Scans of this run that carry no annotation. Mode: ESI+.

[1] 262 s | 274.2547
#m/z;abundance
88.027;82
98.928;57
105.028;33
106.042;124
115.012;37
117.027;49
155.051;34
191.057;38
205.075;48
218.082;42
230.222;55
256.242;207
257.247;48
274.255;999

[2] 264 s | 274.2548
#m/z;abundance
88.029;46
98.931;71
102.048;40
105.027;46
106.042;67
116.945;60
117.028;60
129.028;43
178.048;39
191.055;49
203.059;88
218.081;66
256.244;248
274.256;999

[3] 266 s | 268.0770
#m/z;abundance
156.046;26
184.082;665
185.086;92
196.084;21
212.081;527
213.084;77
240.079;19
268.077;999

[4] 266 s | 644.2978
#m/z;abundance
268.077;999
269.081;188
270.084;22
286.090;63
314.123;398
315.127;79
333.100;45
336.107;689
342.105;135
489.674;91
490.176;52

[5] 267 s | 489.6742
#m/z;abundance
268.077;65
314.071;80
319.083;55
328.088;280
329.090;22
333.100;273
334.103;28
342.105;999
343.108;114
344.102;27
388.097;23
489.674;134

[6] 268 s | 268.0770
#m/z;abundance
156.047;28
184.082;736
185.086;99
196.084;20
212.081;566
213.084;87
240.080;21
268.077;999

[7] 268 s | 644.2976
#m/z;abundance
268.077;999
269.081;185
286.090;73
314.123;363
315.127;70
333.100;21
336.107;904
342.104;73
489.674;35

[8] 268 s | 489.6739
#m/z;abundance
268.077;71
314.071;80
319.083;49
328.089;255
333.101;243
334.103;30
336.108;45
342.105;999
343.108;101
344.104;24
412.096;20
430.111;28
489.675;100

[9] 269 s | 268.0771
#m/z;abundance
156.047;30
184.082;723
185.085;89
196.083;23
212.081;566
213.084;80
240.080;16
268.077;999

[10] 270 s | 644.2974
#m/z;abundance
268.077;803
269.081;147
286.090;72
314.124;293
315.127;60
336.107;999
342.105;25

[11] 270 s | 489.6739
#m/z;abundance
268.077;76
314.070;67
319.087;47
328.088;267
333.100;250
336.108;112
337.108;33
342.105;999
343.107;101
344.103;24
388.094;28
412.099;61
430.109;65
489.676;114

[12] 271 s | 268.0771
#m/z;abundance
156.047;25
184.082;676
185.086;111
196.083;23
212.081;536
213.084;92
240.079;15
268.078;999

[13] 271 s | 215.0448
#m/z;abundance
90.900;133
95.039;78
98.929;228
102.962;213
120.977;98
132.919;170
134.958;120
138.988;151
150.935;365
184.082;571
190.017;159
204.039;143
212.080;999
213.085;137

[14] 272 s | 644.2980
#m/z;abundance
268.077;625
269.081;113
286.090;62
314.123;225
315.126;48
336.107;999

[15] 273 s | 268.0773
#m/z;abundance
156.046;26
184.082;658
185.086;85
196.083;27
212.081;502
213.085;87
240.079;21
268.077;999

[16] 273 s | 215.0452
#m/z;abundance
84.945;151
98.930;128
102.962;313
116.945;236
120.976;397
132.919;199
134.959;133
138.992;203
150.932;240
173.952;116
184.081;294
185.084;139
190.020;200
212.080;999

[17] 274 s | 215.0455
#m/z;abundance
72.886;188
98.928;207
102.962;247
116.943;180
120.974;310
132.918;167
134.957;166
149.927;129
150.936;270
184.082;892
187.091;177
212.081;999
213.041;115
213.086;171

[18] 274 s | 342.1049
#m/z;abundance
95.037;51
135.078;62
163.043;190
195.094;54
262.964;65
268.076;999
269.084;141
286.088;140
296.960;47
314.069;102
328.083;141
333.100;69
340.119;136
342.106;106

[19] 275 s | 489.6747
#m/z;abundance
268.077;76
314.070;53
319.084;39
328.088;288
333.100;256
334.104;28
336.107;147
337.109;58
342.105;999
343.109;82
388.096;28
412.098;68
430.109;62
489.673;104

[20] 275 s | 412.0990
#m/z;abundance
258.058;147
268.077;999
269.081;187
276.071;333
277.077;131
286.084;93
294.084;510
316.069;238
334.083;419
335.085;122
336.107;912
337.111;176
402.076;152
412.100;370

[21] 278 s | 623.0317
#m/z;abundance
331.940;78
336.106;130
351.946;76
393.961;141
413.969;106
415.963;105
455.979;136
475.988;165
477.983;313
478.989;37
540.003;890
541.006;89
558.014;278
623.033;999

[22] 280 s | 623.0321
#m/z;abundance
331.939;79
336.104;57
351.947;75
353.943;58
393.961;174
413.968;123
415.965;116
455.979;157
475.989;199
477.984;321
540.003;889
541.005;76
558.015;304
623.033;999

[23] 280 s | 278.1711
#m/z;abundance
91.007;467
98.930;302
105.025;544
117.028;527
129.031;293
155.051;388
178.047;323
179.058;285
191.056;657
192.064;263
205.074;614
218.083;999
233.110;839
278.173;490

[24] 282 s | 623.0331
#m/z;abundance
289.926;73
331.939;90
351.945;77
393.960;183
395.958;54
413.969;97
415.962;105
455.981;154
475.987;132
477.984;290
540.003;778
541.005;109
558.016;275
623.033;999

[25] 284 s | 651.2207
#m/z;abundance
335.207;27
336.107;999
337.093;888
338.094;149
339.100;23

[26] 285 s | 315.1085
#m/z;abundance
104.989;73
116.942;24
149.024;201
184.082;76
212.081;142
213.081;23
225.018;93
226.018;38
227.015;20
268.077;999
269.080;270
286.087;121

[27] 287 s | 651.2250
#m/z;abundance
107.921;25
120.039;30
138.943;25
176.042;23
307.098;24
312.127;23
325.261;35
335.144;35
336.106;999
337.092;877
337.221;29
338.097;217
339.103;24
339.124;42

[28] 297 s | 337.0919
#m/z;abundance
104.948;492
175.006;375
292.966;715
308.074;999

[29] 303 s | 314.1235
#m/z;abundance
91.008;41
104.991;112
149.025;340
212.081;128
213.087;55
225.019;43
268.078;999
269.079;159
270.085;78
286.086;131
287.097;42
312.351;104

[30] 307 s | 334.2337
#m/z;abundance
83.035;55
95.041;62
104.989;340
135.077;72
149.024;999
150.029;125
230.117;56
332.205;59

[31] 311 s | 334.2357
#m/z;abundance
84.039;74
95.039;237
100.029;78
104.949;97
104.988;234
109.025;76
119.043;74
123.075;103
133.062;133
149.024;999
150.026;130
179.149;82
245.202;151
308.079;129

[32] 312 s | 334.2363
#m/z;abundance
81.020;64
95.039;97
104.989;234
119.043;83
121.062;57
123.077;60
135.078;80
149.024;999
161.099;60
189.135;60
193.073;63
245.206;107
263.218;160
308.075;131

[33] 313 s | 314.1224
#m/z;abundance
104.987;107
145.027;46
149.024;241
184.080;54
212.084;66
268.077;999
269.082;175
286.089;100
312.344;164

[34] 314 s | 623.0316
#m/z;abundance
331.942;45
353.945;50
393.961;169
413.968;106
415.965;102
455.979;128
457.978;37
475.987;167
477.986;271
478.987;42
540.003;675
541.008;67
558.013;239
623.032;999

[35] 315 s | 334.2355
#m/z;abundance
91.008;106
104.949;429
104.988;459
107.039;118
109.061;135
119.043;186
135.079;127
149.024;999
186.972;105
245.211;127
308.074;224

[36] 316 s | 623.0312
#m/z;abundance
289.926;49
331.939;51
351.946;62
393.962;112
413.968;75
415.965;93
455.979;113
475.986;178
477.984;313
478.982;42
540.003;844
541.007;122
558.015;301
623.033;999

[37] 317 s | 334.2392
#m/z;abundance
104.947;261
104.987;334
133.062;110
149.024;999
150.026;113
175.005;99
308.072;161
332.197;130

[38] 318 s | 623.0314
#m/z;abundance
291.921;50
331.937;102
351.946;46
393.960;136
395.958;48
413.969;106
415.967;96
455.982;89
475.987;136
477.984;278
540.002;788
541.006;95
558.015;273
623.030;999

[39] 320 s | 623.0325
#m/z;abundance
289.925;46
331.939;48
351.949;70
352.932;40
393.961;123
413.967;85
415.965;106
455.980;148
475.987;172
477.983;310
540.002;776
541.004;103
558.014;310
623.033;999

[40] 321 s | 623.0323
#m/z;abundance
291.923;49
331.942;56
351.947;61
393.959;158
413.967;100
415.962;106
455.980;128
457.976;52
475.989;192
477.983;233
540.003;828
541.008;82
558.016;280
623.032;999

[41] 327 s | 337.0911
#m/z;abundance
80.897;193
104.947;999
175.002;363
186.965;229
308.071;446

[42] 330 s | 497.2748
#m/z;abundance
80.898;38
82.895;42
104.950;61
186.967;121
336.106;76
441.210;167
442.211;89
497.274;999

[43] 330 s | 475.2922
#m/z;abundance
147.080;27
251.026;999
252.027;115
269.039;31
307.094;900
308.099;129
363.161;890
364.164;216
365.168;40
419.225;91
473.347;97

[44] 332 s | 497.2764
#m/z;abundance
104.947;127
128.914;32
175.003;25
186.962;36
257.089;27
377.265;23
441.210;312
442.208;78
497.275;999

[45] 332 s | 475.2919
#m/z;abundance
104.947;31
174.982;46
251.026;820
252.027;89
253.031;29
307.094;999
308.096;192
325.106;28
357.189;25
363.160;985
364.163;232
365.168;44
419.229;92
473.335;136

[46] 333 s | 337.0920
#m/z;abundance
104.948;537
175.001;96
176.037;86
186.968;122
187.985;79
277.127;109
292.972;125
337.092;999

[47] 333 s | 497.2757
#m/z;abundance
104.948;41
132.951;20
253.039;38
268.981;19
269.112;17
307.095;28
337.091;26
364.161;19
365.168;29
385.147;19
441.211;269
442.209;71
443.212;19
497.273;999

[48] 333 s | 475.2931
#m/z;abundance
104.947;36
147.080;35
174.986;25
251.025;841
252.029;108
269.035;26
307.094;999
308.095;159
363.161;877
364.165;193
365.174;38
419.231;91
473.343;259

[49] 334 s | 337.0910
#m/z;abundance
104.949;623
172.054;147
175.004;234
186.966;129
254.967;123
308.079;197
335.207;125
337.095;999

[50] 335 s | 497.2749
#m/z;abundance
107.923;15
123.039;19
132.950;20
172.952;15
175.003;15
176.034;15
186.968;44
311.277;17
365.166;15
385.140;15
417.227;20
441.211;256
442.215;61
497.274;999

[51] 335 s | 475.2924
#m/z;abundance
147.081;37
174.984;26
186.964;32
228.963;51
251.025;775
252.031;133
307.094;999
308.097;145
309.097;24
363.161;994
364.163;209
365.163;35
419.225;76
473.341;127

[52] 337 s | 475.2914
#m/z;abundance
147.082;26
174.984;23
251.026;771
252.030;100
269.037;23
307.094;999
308.096;173
309.099;21
325.109;22
363.160;910
364.165;218
381.172;22
419.225;100
420.227;29

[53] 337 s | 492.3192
#m/z;abundance
104.947;56
186.964;24
251.024;282
252.028;38
307.093;633
308.096;148
363.161;999
364.163;270
365.168;25
419.227;209
420.228;96
441.210;75
475.292;58

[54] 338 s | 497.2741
#m/z;abundance
104.946;15
128.914;12
186.967;14
235.022;12
308.097;6
309.111;10
365.166;17
385.146;29
441.209;291
442.210;77
443.220;12
497.275;999

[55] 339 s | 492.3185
#m/z;abundance
104.946;26
251.025;362
252.029;29
307.093;681
308.098;137
309.098;38
363.160;999
364.164;272
365.161;34
419.226;240
420.230;86
441.212;73
475.293;71

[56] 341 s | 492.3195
#m/z;abundance
104.947;125
186.967;64
251.025;360
252.028;81
307.093;801
308.095;98
309.099;43
363.159;999
364.163;284
365.168;43
419.225;325
420.230;57
441.208;90
475.299;63

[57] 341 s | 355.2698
#m/z;abundance
104.947;160
115.033;49
178.092;57
186.964;49
355.271;999

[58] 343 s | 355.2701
#m/z;abundance
104.948;184
128.915;44
145.066;52
186.967;64
355.271;999

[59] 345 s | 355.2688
#m/z;abundance
104.946;111
107.923;104
134.965;64
197.048;49
355.270;999

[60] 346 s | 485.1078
#m/z;abundance
104.948;66
128.913;42
160.983;34
184.858;31
186.965;63
223.041;45
225.027;107
226.020;87
227.022;61
283.029;34
286.993;44
300.041;63
301.041;91
485.108;999

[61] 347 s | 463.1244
#m/z;abundance
167.024;58
207.005;64
223.039;628
224.039;113
225.019;668
226.020;146
227.015;108
281.033;129
284.992;140
297.066;66
299.045;999
300.046;323
301.044;131
355.056;103

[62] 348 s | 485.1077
#m/z;abundance
104.948;46
128.915;44
175.002;42
186.964;123
225.025;64
227.018;64
262.959;45
283.150;42
301.040;131
485.106;999

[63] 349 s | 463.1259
#m/z;abundance
167.023;114
207.004;68
223.039;729
224.039;123
225.018;666
226.019;132
227.016;100
281.031;79
283.018;60
284.991;129
299.045;999
300.046;215
301.042;159
355.057;114

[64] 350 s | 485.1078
#m/z;abundance
89.010;68
176.035;90
186.969;89
224.044;126
227.015;98
301.041;128
323.142;97
336.111;82
407.245;83
426.220;70
485.108;999

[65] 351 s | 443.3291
#m/z;abundance
104.946;88
120.947;49
127.034;50
175.006;47
184.858;102
222.943;100
443.328;999

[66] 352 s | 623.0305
#m/z;abundance
228.958;52
331.939;70
351.946;56
393.960;162
413.966;72
415.965;83
455.981;114
457.978;48
475.990;115
477.984;221
540.005;708
541.004;52
558.016;239
623.033;999

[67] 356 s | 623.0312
#m/z;abundance
228.960;56
289.923;42
331.939;95
351.945;58
393.959;135
413.970;140
415.966;140
455.980;158
475.988;172
477.985;277
540.003;788
541.002;105
558.011;258
623.032;999

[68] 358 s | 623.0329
#m/z;abundance
228.959;56
351.945;53
353.945;55
393.960;159
413.969;93
415.964;73
455.981;130
475.987;208
477.985;232
478.979;55
540.003;751
541.004;107
558.012;290
623.033;999

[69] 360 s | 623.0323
#m/z;abundance
289.928;47
331.939;65
351.942;58
393.960;137
413.969;128
415.961;101
455.975;114
457.976;59
475.985;185
477.983;290
540.003;757
541.003;131
558.012;261
623.031;999

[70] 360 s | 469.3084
#m/z;abundance
80.897;29
184.859;84
222.942;143
242.826;45
304.954;82
469.308;999

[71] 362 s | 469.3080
#m/z;abundance
138.939;56
179.129;51
184.858;305
222.943;361
304.952;94
387.194;51
466.317;51
469.309;999

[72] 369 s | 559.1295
#m/z;abundance
184.858;55
223.038;96
224.040;82
225.036;86
227.016;31
228.958;133
284.990;39
299.042;46
301.041;77
355.059;40
357.053;64
358.059;70
519.253;55
559.128;999

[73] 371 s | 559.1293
#m/z;abundance
184.857;32
223.038;78
224.041;44
225.038;94
227.017;43
228.961;35
284.989;37
286.989;46
299.046;56
300.045;42
301.043;81
357.056;116
358.057;34
559.130;999

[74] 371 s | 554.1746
#m/z;abundance
223.039;920
224.041;203
225.019;607
226.020;111
281.030;99
284.992;560
299.045;943
300.044;250
301.043;159
355.057;999
356.058;340
357.056;187
371.090;153
373.073;101

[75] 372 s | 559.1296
#m/z;abundance
223.039;136
224.040;77
225.033;101
227.019;71
286.991;79
299.051;50
300.047;45
301.044;115
301.197;76
355.060;54
356.059;53
357.055;145
358.054;48
559.130;999

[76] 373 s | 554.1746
#m/z;abundance
223.039;938
224.040;195
225.019;598
226.020;110
281.033;119
284.992;538
285.992;135
299.045;913
300.045;225
301.044;116
355.058;999
356.058;301
357.055;156
371.091;142

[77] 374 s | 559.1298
#m/z;abundance
184.859;79
223.036;91
225.019;51
227.015;57
228.963;70
299.050;45
300.049;79
301.044;79
302.041;43
337.089;41
356.061;48
357.055;116
519.253;70
559.130;999

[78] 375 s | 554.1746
#m/z;abundance
184.858;140
223.039;999
224.041;162
225.019;340
226.020;144
284.989;544
297.068;165
299.045;882
300.045;270
355.058;844
356.057;444
357.055;185
371.087;186
551.629;275

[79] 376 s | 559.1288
#m/z;abundance
104.947;68
184.859;169
186.967;63
224.042;59
228.959;118
299.049;96
301.046;86
301.193;48
355.060;72
356.059;50
357.057;126
519.267;79
520.261;65
559.128;999

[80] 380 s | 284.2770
#m/z;abundance
83.035;56
88.028;48
97.054;46
102.048;73
284.276;999

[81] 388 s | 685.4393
#m/z;abundance
163.974;23
183.034;21
184.857;69
228.961;23
284.794;40
337.092;23
346.771;47
424.758;39
509.454;22
519.256;127
520.260;52
521.270;25
587.458;22
685.437;999

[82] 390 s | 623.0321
#m/z;abundance
184.857;76
331.936;59
355.058;62
393.961;140
413.968;110
415.962;119
455.983;205
457.976;90
475.988;190
477.983;266
540.004;956
541.011;90
558.015;310
623.033;999

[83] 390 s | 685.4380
#m/z;abundance
184.861;57
228.958;23
259.042;17
284.798;48
344.777;27
346.775;42
519.257;69
520.264;77
549.499;24
588.470;17
685.436;999

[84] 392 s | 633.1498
#m/z;abundance
184.860;59
223.038;88
225.037;63
227.016;39
286.989;63
299.045;69
301.039;82
355.058;93
356.060;57
357.056;183
358.055;48
361.013;38
373.090;47
633.151;999

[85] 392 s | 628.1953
#m/z;abundance
223.039;583
224.041;138
225.019;215
284.992;420
285.993;101
297.065;136
299.046;596
300.047;110
355.057;999
356.058;412
357.055;249
359.016;281
360.018;100
371.091;264

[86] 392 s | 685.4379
#m/z;abundance
123.039;14
184.858;73
185.856;14
186.964;19
242.827;24
284.798;25
346.774;53
360.186;22
446.701;18
519.139;14
519.258;93
520.258;39
549.506;15
685.436;999

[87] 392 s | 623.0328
#m/z;abundance
184.857;86
223.039;82
225.018;95
299.043;143
355.060;222
393.959;127
415.964;103
455.978;90
475.986;134
477.985;225
540.003;728
541.002;122
558.017;293
623.032;999

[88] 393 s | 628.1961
#m/z;abundance
167.023;110
223.039;561
224.040;139
225.019;294
284.992;453
285.992;110
299.045;571
300.046;183
355.058;999
356.059;363
357.055;189
359.016;311
360.017;90
371.091;207

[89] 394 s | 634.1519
#m/z;abundance
223.039;65
225.035;48
286.995;49
300.047;67
301.041;65
302.041;47
329.228;43
346.772;59
356.060;52
357.056;113
358.058;96
359.053;45
361.013;54
634.151;999

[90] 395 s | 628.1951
#m/z;abundance
167.023;163
223.039;553
224.039;112
225.019;294
284.991;370
299.044;580
300.044;153
355.058;999
356.059;294
357.055;146
359.017;262
371.091;165
372.090;91
429.080;93

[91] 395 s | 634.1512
#m/z;abundance
184.858;130
223.040;85
224.043;64
225.040;66
226.020;44
284.799;43
301.045;92
329.228;337
330.233;58
356.056;56
357.056;178
358.055;103
359.056;58
634.152;999

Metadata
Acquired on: impact HD
Run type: pooled QC
Dataset: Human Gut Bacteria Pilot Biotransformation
